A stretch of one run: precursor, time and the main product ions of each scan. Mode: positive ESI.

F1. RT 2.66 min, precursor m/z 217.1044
 mass/charge          int
-------------------------
    111.0040         0.17
    116.8571         0.06
    133.0516         0.10
    155.0341         0.22
    157.9468         0.11
    173.1675         0.34
    199.0395         1.00
    199.9893         0.05

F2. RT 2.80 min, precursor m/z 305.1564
 mass/charge          int
-------------------------
    109.0748         0.35
    128.9199         0.79
    147.0506         0.20
    217.0646         0.47
    221.0774         0.37
    223.1427         0.47
    234.9783         0.23
    256.9097         0.24
    277.0195         0.42
    287.1705         1.00

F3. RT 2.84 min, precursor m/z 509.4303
 mass/charge          int
-------------------------
    154.0815         0.32
    356.2827         1.00
    478.4170         0.29

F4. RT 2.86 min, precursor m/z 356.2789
 mass/charge          int
-------------------------
     81.0131         0.21
    123.0027         1.00
    140.0493         0.80
    154.0351         0.16
    185.2240         0.08
    199.1436         0.14
    217.1385         0.12
    283.0828         0.05
    325.2165         0.10
    338.2098         0.04

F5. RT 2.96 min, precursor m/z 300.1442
 mass/charge          int
-------------------------
    106.0324         0.10
    156.2001         0.15
    196.2393         0.06
    199.0505         0.16
    203.1066         0.62
    226.0257         0.12
    237.1893         0.10
    265.1923         0.06
    282.3462         0.63
    283.2289         1.00

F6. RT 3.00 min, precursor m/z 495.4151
 mass/charge          int
-------------------------
    123.1613         0.10
    140.0298         0.87
    154.1546         0.22
    342.2841         0.73
    356.2054         1.00
    357.2630         0.14
    412.8820         0.15
    434.7977         0.15
    464.3151         0.44
    478.2367         0.09

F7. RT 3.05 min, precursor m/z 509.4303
 mass/charge          int
-------------------------
    154.1065         0.24
    356.2825         1.00
    357.1699         0.04
    478.3981         0.26

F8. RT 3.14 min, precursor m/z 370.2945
 mass/charge          int
-------------------------
     98.0490         0.11
    123.0209         1.00
    154.0765         0.37
    199.1171         0.27
    217.1297         0.10
    314.2427         0.05
    339.2156         0.06

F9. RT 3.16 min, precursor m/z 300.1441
 mass/charge          int
-------------------------
    198.8705         0.22
    199.9434         0.13
    214.7763         0.13
    240.1389         0.23
    241.8936         0.13
    256.2156         0.16
    257.1206         0.14
    264.7818         0.09
    282.3458         0.35
    283.1759         1.00

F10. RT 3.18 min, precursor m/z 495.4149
 mass/charge          int
-------------------------
    140.0466         0.83
    342.2789         0.50
    356.2466         1.00
    357.2462         0.18
    411.0513         0.05
    434.9331         0.07
    437.0451         0.08
    464.3831         0.42
    477.1761         0.06
    478.0651         0.05

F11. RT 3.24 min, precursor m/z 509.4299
 mass/charge          int
-------------------------
    154.0409         0.21
    356.2094         0.74
    478.3058         0.22
    509.4352         1.00

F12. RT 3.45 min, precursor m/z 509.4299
 mass/charge          int
-------------------------
    154.0380         0.28
    356.2148         1.00
    478.3008         0.26

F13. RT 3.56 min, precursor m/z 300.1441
 mass/charge          int
-------------------------
    195.1440         0.07
    198.9669         0.09
    199.9746         0.11
    203.0566         0.08
    241.1466         0.19
    244.2744         0.09
    258.8955         0.14
    264.1199         0.16
    282.2218         0.23
    283.1956         1.00

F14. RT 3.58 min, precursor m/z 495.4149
 mass/charge          int
-------------------------
    123.1567         0.11
    140.0171         1.00
    154.0053         0.14
    342.2002         0.50
    356.1602         0.99
    357.3317         0.06
    436.9622         0.06
    464.2973         0.34
    476.9896         0.12
    478.1080         0.07

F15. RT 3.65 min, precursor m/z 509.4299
 mass/charge          int
-------------------------
    154.0505         0.33
    356.1881         1.00
    478.3694         0.30

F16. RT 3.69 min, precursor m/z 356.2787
 mass/charge          int
-------------------------
     81.0909         0.14
     95.1293         0.09
     98.0891         0.12
    123.0537         1.00
    140.0817         0.86
    154.0832         0.26
    185.1845         0.15
    199.1412         0.15
    339.2300         0.19
    356.2751         0.65

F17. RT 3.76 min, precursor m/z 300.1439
 mass/charge          int
-------------------------
     82.9235         0.83
    132.8778         0.42
    168.9479         0.56
    196.9591         0.77
    200.2571         1.00
    208.1317         0.36
    238.0915         0.36
    241.0505         0.72
    257.1945         0.29
    268.0551         0.56

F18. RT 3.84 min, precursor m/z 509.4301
 mass/charge          int
-------------------------
    154.0716         0.29
    356.2383         1.00
    478.3476         0.27

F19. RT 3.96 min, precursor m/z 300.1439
 mass/charge          int
-------------------------
    106.1100         0.21
    170.0984         0.11
    198.9504         0.33
    200.0155         0.09
    257.0152         0.10
    258.0449         0.25
    259.1445         0.32
    282.1105         0.41
    283.1351         1.00
    283.7368         0.12

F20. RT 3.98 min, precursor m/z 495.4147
 mass/charge          int
-------------------------
    140.0253         1.00
    154.1060         0.23
    342.1941         0.67
    356.2458         0.99
    434.8771         0.07
    439.2304         0.08
    456.8644         0.08
    464.3885         0.33
    477.1759         0.19
    478.2927         0.07

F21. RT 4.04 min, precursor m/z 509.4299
 mass/charge          int
-------------------------
    123.0855         0.03
    154.0965         0.25
    356.2835         0.84
    478.3648         0.25
    509.4234         1.00

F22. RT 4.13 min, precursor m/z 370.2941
 mass/charge          int
-------------------------
    123.0473         1.00
    154.1320         0.55
    199.1329         0.48
    339.2604         0.12

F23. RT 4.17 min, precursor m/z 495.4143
 mass/charge          int
-------------------------
    140.0901         0.69
    154.0715         0.20
    342.2284         0.61
    343.1126         0.06
    356.2143         1.00
    357.2720         0.07
    434.9296         0.09
    464.3981         0.40
    477.2888         0.07
    478.2392         0.06

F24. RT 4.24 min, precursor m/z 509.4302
 mass/charge          int
-------------------------
    154.0342         0.27
    356.2008         1.00
    478.2954         0.27

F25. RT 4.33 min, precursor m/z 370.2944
 mass/charge          int
-------------------------
     81.1035         0.09
     98.1337         0.05
    123.0507         1.00
    154.1349         0.36
    199.0423         0.22
    217.0782         0.17
    339.2634         0.06

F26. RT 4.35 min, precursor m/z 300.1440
 mass/charge          int
-------------------------
    156.8274         0.21
    197.1407         0.37
    199.0074         0.24
    215.1855         0.25
    242.1308         0.36
    257.0926         0.43
    258.0375         0.27
    264.1945         0.24
    276.9757         0.21
    283.2697         1.00

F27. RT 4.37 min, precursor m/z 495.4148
 mass/charge          int
-------------------------
    122.9981         0.05
    140.0756         0.99
    154.1553         0.26
    342.3319         0.83
    343.4116         0.06
    356.3365         1.00
    437.1158         0.06
    464.4001         0.38
    477.0252         0.08
    478.3392         0.06

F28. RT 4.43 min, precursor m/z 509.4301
 mass/charge          int
-------------------------
    154.0284         0.25
    356.1820         1.00
    478.2895         0.33

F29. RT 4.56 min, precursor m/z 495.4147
 mass/charge          int
-------------------------
    123.0693         0.04
    140.0447         0.73
    154.1326         0.14
    342.3465         0.66
    356.2561         1.00
    357.2578         0.04
    464.4082         0.26
    477.4424         0.05
    478.3428         0.07

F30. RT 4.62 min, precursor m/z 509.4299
 mass/charge          int
-------------------------
    154.0600         0.26
    356.2378         1.00
    478.3669         0.25

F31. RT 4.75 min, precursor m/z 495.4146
 mass/charge          int
-------------------------
    122.9777         0.04
    140.0408         0.74
    154.1489         0.21
    342.3325         0.65
    343.2959         0.05
    356.2874         1.00
    357.3101         0.05
    451.0074         0.05
    464.3934         0.22
    478.1743         0.07

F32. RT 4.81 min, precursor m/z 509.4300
 mass/charge          int
-------------------------
    154.0834         0.28
    356.2417         1.00
    478.3253         0.29

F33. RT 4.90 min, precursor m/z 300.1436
 mass/charge          int
-------------------------
    105.9345         0.20
    163.9708         0.20
    168.0812         0.13
    199.0839         0.12
    214.0457         0.13
    239.9919         0.26
    255.2672         0.49
    256.1539         0.13
    282.2150         1.00
    283.1747         0.27

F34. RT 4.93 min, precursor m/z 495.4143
 mass/charge          int
-------------------------
    140.0032         0.90
    154.1292         0.22
    342.3157         0.61
    356.3397         1.00
    357.1565         0.08
    435.9417         0.07
    436.9187         0.08
    458.9079         0.05
    464.3556         0.43
    477.0305         0.09

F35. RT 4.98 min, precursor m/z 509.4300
 mass/charge          int
-------------------------
    154.1532         0.23
    356.2505         1.00
    478.3403         0.27

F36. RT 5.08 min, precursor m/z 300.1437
 mass/charge          int
-------------------------
     76.0650         0.09
    152.9936         0.10
    156.8175         0.08
    199.0872         0.10
    214.1435         0.14
    218.1456         0.07
    254.0278         0.11
    266.1396         0.07
    282.1960         1.00
    284.2497         0.26

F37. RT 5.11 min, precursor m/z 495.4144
 mass/charge          int
-------------------------
    140.0275         0.92
    154.0826         0.17
    342.2287         0.67
    356.2587         1.00
    398.7389         0.04
    434.8683         0.07
    437.1274         0.09
    464.3125         0.33
    477.0773         0.09
    478.0421         0.10

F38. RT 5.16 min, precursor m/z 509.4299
 mass/charge          int
-------------------------
    154.0718         0.29
    356.2435         1.00
    478.3506         0.31

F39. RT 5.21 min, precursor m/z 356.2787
 mass/charge          int
-------------------------
     81.1151         0.15
    122.9759         1.00
    140.0495         0.62
    154.0504         0.23
    185.1342         0.07
    199.1580         0.11
    256.1799         0.04
    283.2553         0.05
    325.1328         0.04
    339.3186         0.12

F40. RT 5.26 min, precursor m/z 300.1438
 mass/charge          int
-------------------------
    199.1594         0.24
    200.0753         0.22
    214.8474         0.19
    239.1819         0.12
    241.2305         0.25
    242.0507         0.52
    273.8816         0.16
    282.1573         0.74
    283.1296         1.00
    284.0570         0.97

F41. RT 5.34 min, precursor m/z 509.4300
 mass/charge          int
-------------------------
    154.0269         0.33
    356.2426         1.00
    478.3419         0.33

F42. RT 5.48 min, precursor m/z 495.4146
 mass/charge          int
-------------------------
    140.0171         0.89
    154.1522         0.19
    342.2841         0.64
    356.2600         1.00
    413.0229         0.07
    436.8688         0.05
    439.1982         0.09
    464.3803         0.40
    465.3774         0.06
    478.3186         0.06

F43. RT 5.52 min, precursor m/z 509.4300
 mass/charge          int
-------------------------
    154.1155         0.30
    356.3026         1.00
    478.3846         0.29

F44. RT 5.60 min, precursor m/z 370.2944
 mass/charge          int
-------------------------
     81.1153         0.08
    123.0545         1.00
    154.1252         0.38
    199.0984         0.31
    217.1782         0.13
    339.3647         0.10

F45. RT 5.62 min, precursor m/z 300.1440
 mass/charge          int
-------------------------
    108.0888         0.12
    142.1260         0.18
    188.0542         0.13
    199.0821         0.21
    226.2148         0.15
    240.2591         0.13
    272.3395         0.16
    282.1539         0.78
    283.2287         1.00
    284.1787         0.14

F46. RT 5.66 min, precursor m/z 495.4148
 mass/charge          int
-------------------------
    123.0650         0.07
    140.0743         1.00
    154.1324         0.16
    342.2345         0.58
    356.2497         0.64
    357.2576         0.09
    435.1305         0.08
    437.2122         0.10
    464.3566         0.31
    477.2988         0.11

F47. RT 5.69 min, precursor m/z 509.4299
 mass/charge          int
-------------------------
    154.0498         0.27
    356.2026         1.00
    478.3116         0.29

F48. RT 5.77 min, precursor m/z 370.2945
 mass/charge          int
-------------------------
     81.0843         0.08
    122.9785         1.00
    154.0470         0.36
    199.0657         0.26
    217.2285         0.08
    339.2860         0.07

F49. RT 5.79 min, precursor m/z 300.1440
 mass/charge          int
-------------------------
    106.0887         0.09
    154.0258         0.12
    167.9870         0.13
    210.2544         0.12
    213.9672         0.13
    240.8198         0.07
    258.0583         0.11
    282.3275         0.39
    283.2421         1.00
    284.0671         0.08

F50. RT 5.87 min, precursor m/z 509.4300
 mass/charge          int
-------------------------
    154.0378         0.29
    356.2195         1.00
    478.3278         0.33

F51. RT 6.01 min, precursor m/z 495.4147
 mass/charge          int
-------------------------
    154.1406         0.20
    342.2670         0.62
    343.1445         0.07
    356.3699         1.00
    427.3683         0.11
    435.1483         0.07
    464.3910         0.37
    465.3743         0.07
    477.2021         0.12
    478.2689         0.13

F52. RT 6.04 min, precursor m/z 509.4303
 mass/charge          int
-------------------------
    154.0477         0.27
    356.2097         1.00
    478.3256         0.24

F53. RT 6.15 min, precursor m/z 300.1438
 mass/charge          int
-------------------------
    114.0714         0.14
    199.1913         0.16
    200.0378         0.10
    215.9335         0.11
    254.1428         0.33
    264.0082         0.16
    268.2063         0.10
    282.2483         1.00
    283.2387         0.78
    284.1602         0.43

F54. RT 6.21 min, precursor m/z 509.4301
 mass/charge          int
-------------------------
    123.0187         0.05
    154.0609         0.32
    356.2467         1.00
    478.2876         0.29

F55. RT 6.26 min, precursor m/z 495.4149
 mass/charge          int
-------------------------
    140.0810         1.00
    154.0935         0.23
    342.2076         0.77
    343.2343         0.06
    356.2697         1.00
    412.8878         0.09
    435.1696         0.10
    464.3557         0.33
    477.1714         0.10
    478.5036         0.10

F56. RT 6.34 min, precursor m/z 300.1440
 mass/charge          int
-------------------------
    156.9344         0.06
    171.9835         0.07
    200.1235         0.15
    215.2004         0.09
    256.9622         0.09
    258.2058         0.08
    272.9725         0.06
    282.2867         0.25
    283.2441         0.43
    284.2339         1.00

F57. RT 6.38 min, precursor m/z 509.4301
 mass/charge          int
-------------------------
    154.0523         0.27
    356.2349         1.00
    478.3564         0.26

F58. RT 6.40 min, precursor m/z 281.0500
 mass/charge          int
-------------------------
    150.0360         0.12
    168.1014         0.19
    169.2001         0.13
    180.1608         0.29
    181.1453         0.28
    205.1073         0.11
    207.1448         0.58
    208.1971         0.10
    246.2775         0.09
    263.2535         1.00

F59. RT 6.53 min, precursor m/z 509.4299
 mass/charge          int
-------------------------
    154.0271         0.24
    356.2210         1.00
    478.3085         0.25

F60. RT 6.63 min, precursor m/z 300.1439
 mass/charge          int
-------------------------
    183.1596         0.21
    186.1659         0.18
    199.0840         0.23
    200.1429         0.89
    208.2099         0.18
    240.0911         0.73
    241.7683         0.68
    254.1709         0.19
    282.2578         0.34
    283.0440         1.00

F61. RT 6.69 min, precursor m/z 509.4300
 mass/charge          int
-------------------------
    154.0292         0.23
    356.2256         1.00
    478.3688         0.28

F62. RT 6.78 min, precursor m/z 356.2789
 mass/charge          int
-------------------------
     81.0455         0.11
     98.0285         0.08
    123.0020         1.00
    140.1347         0.84
    154.1870         0.14
    185.1017         0.11
    217.1409         0.06
    267.9704         0.06
    338.2122         0.21
    339.1854         0.16

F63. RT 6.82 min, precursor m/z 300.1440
 mass/charge          int
-------------------------
    166.1784         0.14
    198.8721         0.10
    200.1472         0.10
    228.1650         0.05
    241.9994         1.00
    254.2580         0.32
    256.9203         0.40
    263.9222         0.17
    271.7958         0.08
    282.2271         0.88

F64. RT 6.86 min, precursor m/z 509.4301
 mass/charge          int
-------------------------
    154.0592         0.32
    356.1916         1.00
    478.3070         0.33

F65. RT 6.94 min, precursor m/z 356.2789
 mass/charge          int
-------------------------
     81.0878         0.07
     84.0805         0.11
    123.0549         0.99
    140.0621         1.00
    154.0908         0.33
    185.0292         0.13
    199.1221         0.15
    257.2383         0.07
    299.0309         0.08
    339.1319         0.12

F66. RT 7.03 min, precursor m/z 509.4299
 mass/charge          int
-------------------------
    154.0344         0.27
    356.2523         1.00
    478.3318         0.27

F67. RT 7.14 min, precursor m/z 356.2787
 mass/charge          int
-------------------------
     81.1128         0.18
    123.0071         1.00
    140.0631         0.68
    141.1265         0.10
    268.0573         0.23
    297.0775         0.08
    299.2874         0.06
    314.2430         0.08
    320.0667         0.06
    339.2844         0.13

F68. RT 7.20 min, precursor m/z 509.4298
 mass/charge          int
-------------------------
    154.0316         0.27
    356.1873         1.00
    478.2755         0.27

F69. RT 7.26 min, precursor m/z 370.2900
 mass/charge          int
-------------------------
     81.0315         0.14
     95.0406         0.05
     98.0543         0.11
    123.0063         1.00
    154.0291         0.40
    199.0188         0.25
    216.8987         0.12
    339.1846         0.14

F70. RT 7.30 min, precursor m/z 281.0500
 mass/charge          int
-------------------------
    111.1101         0.11
    150.9632         0.17
    167.0853         0.12
    180.1613         0.39
    206.0313         0.26
    207.1174         0.95
    237.0191         0.11
    245.1557         0.25
    263.1599         1.00
    264.2996         0.27

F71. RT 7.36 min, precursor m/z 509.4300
 mass/charge          int
-------------------------
    154.0733         0.30
    356.2728         1.00
    357.2441         0.05
    478.3713         0.29

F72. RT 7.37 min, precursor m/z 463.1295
 mass/charge          int
-------------------------
    128.9534         1.00
    146.1653         0.40
    200.1717         0.46
    258.0583         0.41
    269.2667         0.59
    307.7783         0.36
    315.2378         0.38
    457.9797         0.52

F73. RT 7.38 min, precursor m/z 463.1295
 mass/charge          int
-------------------------
    268.2819         0.13
    370.9019         0.21
    378.1603         0.19
    380.9308         0.15
    403.1383         0.31
    403.9737         0.13
    404.8981         0.41
    445.3175         0.67
    446.0864         1.00
    454.3271         0.16

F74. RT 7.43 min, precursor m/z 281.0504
 mass/charge          int
-------------------------
    140.1736         0.17
    142.1372         0.24
    204.8963         0.16
    207.2135         0.23
    221.0817         0.10
    222.1024         0.09
    223.1131         0.12
    253.0846         0.14
    263.2849         1.00
    267.1487         0.18

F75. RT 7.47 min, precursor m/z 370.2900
 mass/charge          int
-------------------------
     81.0831         0.11
     95.0805         0.07
     98.0730         0.11
    123.0477         1.00
    154.1155         0.46
    199.0574         0.22
    217.2186         0.09
    355.1237         0.30

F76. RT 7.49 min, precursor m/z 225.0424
 mass/charge          int
-------------------------
    164.9197         0.09
    166.9573         0.48
    209.0288         1.00
    211.0081         0.12

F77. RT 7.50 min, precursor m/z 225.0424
 mass/charge          int
-------------------------
    155.0171         0.07
    157.2009         0.05
    207.1067         0.23
    209.0124         1.00
    211.0645         0.09

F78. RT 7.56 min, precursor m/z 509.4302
 mass/charge          int
-------------------------
    154.0993         0.27
    356.2119         1.00
    478.3522         0.25

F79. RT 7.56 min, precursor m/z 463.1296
 mass/charge          int
-------------------------
    128.9536         0.76
    164.9193         0.32
    180.8908         0.21
    198.2321         0.22
    256.2984         0.24
    268.2638         1.00
    310.1014         0.23
    320.9175         0.29
    322.9069         0.22
    388.0348         0.26

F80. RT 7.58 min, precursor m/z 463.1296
 mass/charge          int
-------------------------
    341.2492         0.57
    342.3365         0.32
    363.1782         0.32
    378.9403         0.61
    402.7472         0.64
    420.9469         0.59
    444.3249         0.39
    445.2793         1.00
    446.1106         0.46
    454.4846         0.64

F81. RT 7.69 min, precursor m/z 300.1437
 mass/charge          int
-------------------------
    108.0548         0.38
    123.9882         0.42
    160.1628         0.32
    214.9534         0.48
    227.1883         0.50
    229.1502         0.62
    240.0239         0.39
    241.1404         0.71
    255.1263         0.32
    283.2023         1.00

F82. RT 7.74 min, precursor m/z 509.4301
 mass/charge          int
-------------------------
    154.1039         0.30
    356.1666         1.00
    478.3837         0.25

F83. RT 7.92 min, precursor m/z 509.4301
 mass/charge          int
-------------------------
    154.0228         0.31
    356.2147         1.00
    357.1834         0.05
    478.3003         0.33

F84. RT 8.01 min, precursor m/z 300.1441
 mass/charge          int
-------------------------
    158.0253         0.21
    168.1692         0.17
    200.2263         0.47
    240.9932         0.15
    241.9286         0.40
    244.1585         0.23
    253.1251         0.15
    272.1075         0.14
    282.2051         1.00
    283.1057         1.00

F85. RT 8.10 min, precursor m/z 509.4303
 mass/charge          int
-------------------------
    154.0339         0.31
    356.1705         1.00
    357.1981         0.05
    478.2819         0.26

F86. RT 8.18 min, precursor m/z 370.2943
 mass/charge          int
-------------------------
     81.0957         0.07
     98.1374         0.12
    123.0176         1.00
    154.1157         0.40
    199.1660         0.27
    217.1960         0.10
    339.3047         0.10

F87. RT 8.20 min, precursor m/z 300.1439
 mass/charge          int
-------------------------
    106.0126         0.11
    168.1708         0.15
    223.0863         0.11
    242.1404         0.14
    243.2471         0.08
    246.0344         0.14
    264.1273         0.10
    270.8114         0.14
    282.2398         0.77
    283.2806         1.00

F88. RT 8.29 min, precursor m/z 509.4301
 mass/charge          int
-------------------------
    154.0319         0.31
    356.1975         1.00
    357.3030         0.05
    478.3734         0.27

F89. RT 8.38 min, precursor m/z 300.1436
 mass/charge          int
-------------------------
     90.9455         0.09
    107.9501         0.15
    142.0027         0.12
    215.0303         0.11
    232.9922         0.16
    239.8755         0.12
    254.2691         0.10
    258.9333         0.13
    282.2141         0.43
    283.1994         1.00

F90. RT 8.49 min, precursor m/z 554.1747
 mass/charge          int
-------------------------
    371.1031         0.78
    469.0235         0.09
    494.4414         0.08
    496.1067         0.04
    496.9751         0.07
    519.1977         0.09
    535.4948         0.08
    536.7753         0.29
    537.4872         1.00

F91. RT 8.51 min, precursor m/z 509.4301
 mass/charge          int
-------------------------
    154.0675         0.30
    356.1914         1.00
    357.2360         0.05
    478.3746         0.29

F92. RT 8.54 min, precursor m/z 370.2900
 mass/charge          int
-------------------------
    123.1276         0.46
    154.1746         0.15
    199.2472         0.09
    339.3787         0.05
    355.0892         1.00

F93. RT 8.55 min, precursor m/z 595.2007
 mass/charge          int
-------------------------
    534.9644         0.10
    576.8222         0.07
    578.0917         1.00

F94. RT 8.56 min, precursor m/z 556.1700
 mass/charge          int
-------------------------
    371.0938         0.35
    372.2548         0.17
    373.1982         0.57
    496.0412         0.13
    498.8102         0.14
    513.2893         0.12
    520.9639         0.24
    537.4187         0.18
    538.3117         0.78
    539.2844         1.00

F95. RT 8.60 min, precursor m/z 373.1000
 mass/charge          int
-------------------------
    266.9987         0.15
    267.9982         0.08
    268.9955         0.57
    283.0476         0.09
    285.0093         0.17
    286.0103         0.10
    287.0064         0.71
    341.0343         0.04
    357.0671         1.00

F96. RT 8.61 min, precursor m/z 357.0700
 mass/charge          int
-------------------------
    123.0641         0.11
    140.0501         0.05
    267.0588         0.18
    267.9833         0.23
    268.9552         1.00
    271.0183         0.05
    284.9408         0.08
    286.1466         0.05
    287.0392         0.20
    341.0714         0.13

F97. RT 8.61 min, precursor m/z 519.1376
 mass/charge          int
-------------------------
    147.0652         0.40
    149.0448         0.65
    163.0613         0.13
    221.0836         0.12
    281.0508         1.00
    299.0616         0.55
    326.9671         0.22
    341.0198         0.14
    344.9770         0.25
    415.0360         0.37

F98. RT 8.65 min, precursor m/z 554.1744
 mass/charge          int
-------------------------
    355.0575         0.05
    371.0777         1.00
    519.1149         0.14
    536.1806         0.08
    537.2400         0.45

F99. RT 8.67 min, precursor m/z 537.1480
 mass/charge          int
-------------------------
    281.0232         0.13
    282.0226         0.18
    316.1041         0.10
    417.0413         0.09
    449.2938         0.09
    477.1966         0.15
    479.1769         0.29
    503.9401         0.42
    519.2931         0.31
    520.1292         1.00

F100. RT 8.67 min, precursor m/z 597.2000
 mass/charge          int
-------------------------
    103.8543         0.74
    122.1496         0.84
    206.0157         0.77
    238.8685         0.76
    251.9202         0.80
    266.9794         1.00
    399.8802         0.71
    420.7778         0.82
    445.4784         0.77
    455.8628         0.75

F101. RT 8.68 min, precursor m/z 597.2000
 mass/charge          int
-------------------------
    305.8397         0.27
    326.1657         0.17
    372.0511         0.44
    375.0101         0.39
    514.7950         0.38
    537.3158         0.36
    539.2090         0.18
    553.3466         0.23
    579.8961         1.00
    580.6243         0.18

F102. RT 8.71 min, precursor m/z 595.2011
 mass/charge          int
-------------------------
    536.8088         0.07
    577.3476         0.07
    578.0407         1.00
    587.4378         0.04

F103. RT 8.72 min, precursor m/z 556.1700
 mass/charge          int
-------------------------
    283.1023         0.06
    371.1413         0.24
    373.0898         0.68
    471.9796         0.07
    479.3198         0.08
    480.7008         0.06
    497.6038         0.11
    520.9943         0.23
    538.0966         0.17
    539.2780         1.00

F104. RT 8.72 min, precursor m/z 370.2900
 mass/charge          int
-------------------------
     98.1080         0.05
    123.0613         0.24
    154.1085         0.28
    198.9423         0.06
    217.1311         0.05
    314.3014         0.05
    354.3448         0.05
    355.0114         1.00

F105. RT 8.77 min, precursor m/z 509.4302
 mass/charge          int
-------------------------
    123.0295         0.04
    154.0453         0.31
    356.2532         1.00
    357.2685         0.05
    478.3443         0.30

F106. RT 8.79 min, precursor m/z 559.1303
 mass/charge          int
-------------------------
    259.0854         0.07
    388.1971         0.07
    474.0012         0.14
    485.3479         0.06
    496.1918         0.06
    499.0795         0.13
    500.9584         0.17
    541.2424         1.00
    542.2209         0.46
    551.0940         0.06

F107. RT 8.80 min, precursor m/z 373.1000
 mass/charge          int
-------------------------
    123.1169         0.28
    124.1210         0.20
    148.9367         0.16
    198.8649         0.16
    250.9387         0.18
    268.9958         0.86
    283.2624         0.28
    287.0068         0.67
    312.9031         0.16
    357.0665         1.00

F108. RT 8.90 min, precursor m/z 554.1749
 mass/charge          int
-------------------------
    293.1650         0.05
    468.9690         0.06
    536.2628         0.10
    537.3298         1.00

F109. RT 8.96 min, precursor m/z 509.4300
 mass/charge          int
-------------------------
    154.0692         0.28
    356.2908         1.00
    357.2505         0.06
    478.3418         0.36
    479.4324         0.04

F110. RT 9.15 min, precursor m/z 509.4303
 mass/charge          int
-------------------------
    154.1050         0.23
    356.2937         0.81
    478.4211         0.22
    509.4325         1.00

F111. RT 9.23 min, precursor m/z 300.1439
 mass/charge          int
-------------------------
    150.9350         0.12
    171.1823         0.25
    215.1386         0.21
    240.9820         0.27
    242.0324         0.22
    254.1488         0.15
    258.2273         0.14
    272.1685         0.13
    282.0847         0.24
    283.2361         1.00

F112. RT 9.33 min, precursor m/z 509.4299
 mass/charge          int
-------------------------
    154.0701         0.27
    356.2427         1.00
    357.2570         0.06
    478.3333         0.29

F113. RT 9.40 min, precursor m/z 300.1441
 mass/charge          int
-------------------------
    158.1357         0.09
    185.0445         0.11
    199.0533         0.16
    200.1292         0.14
    205.7783         0.15
    214.9880         0.20
    240.2032         0.26
    243.0615         0.11
    282.2898         0.67
    283.3181         1.00

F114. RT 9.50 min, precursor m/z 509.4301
 mass/charge          int
-------------------------
    154.1005         0.26
    356.2572         1.00
    357.3277         0.04
    435.1924         0.05
    451.1036         0.07
    478.3537         0.29

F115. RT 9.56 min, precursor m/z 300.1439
 mass/charge          int
-------------------------
    168.0874         0.09
    183.9428         0.16
    199.1050         0.26
    239.9952         0.18
    241.1606         0.21
    242.1421         0.15
    254.1424         0.13
    264.1654         0.10
    282.2443         0.15
    283.1420         1.00

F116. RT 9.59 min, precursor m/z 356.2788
 mass/charge          int
-------------------------
    123.0219         1.00
    140.0687         0.96
    154.0661         0.26
    185.0548         0.13
    199.0921         0.23
    300.2882         0.14
    338.3365         0.14
    339.2827         0.15
    340.3107         0.11
    356.2835         0.70

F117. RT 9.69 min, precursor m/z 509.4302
 mass/charge          int
-------------------------
    154.0091         0.30
    356.1745         1.00
    478.3614         0.29

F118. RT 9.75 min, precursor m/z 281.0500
 mass/charge          int
-------------------------
    150.0273         0.23
    180.1841         0.46
    181.1195         0.37
    205.0412         0.61
    206.0822         0.55
    207.0581         1.00
    235.2491         0.24
    245.1183         0.49
    263.1818         0.75
    264.2689         0.40

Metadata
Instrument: LTQ Velos ETD
Sample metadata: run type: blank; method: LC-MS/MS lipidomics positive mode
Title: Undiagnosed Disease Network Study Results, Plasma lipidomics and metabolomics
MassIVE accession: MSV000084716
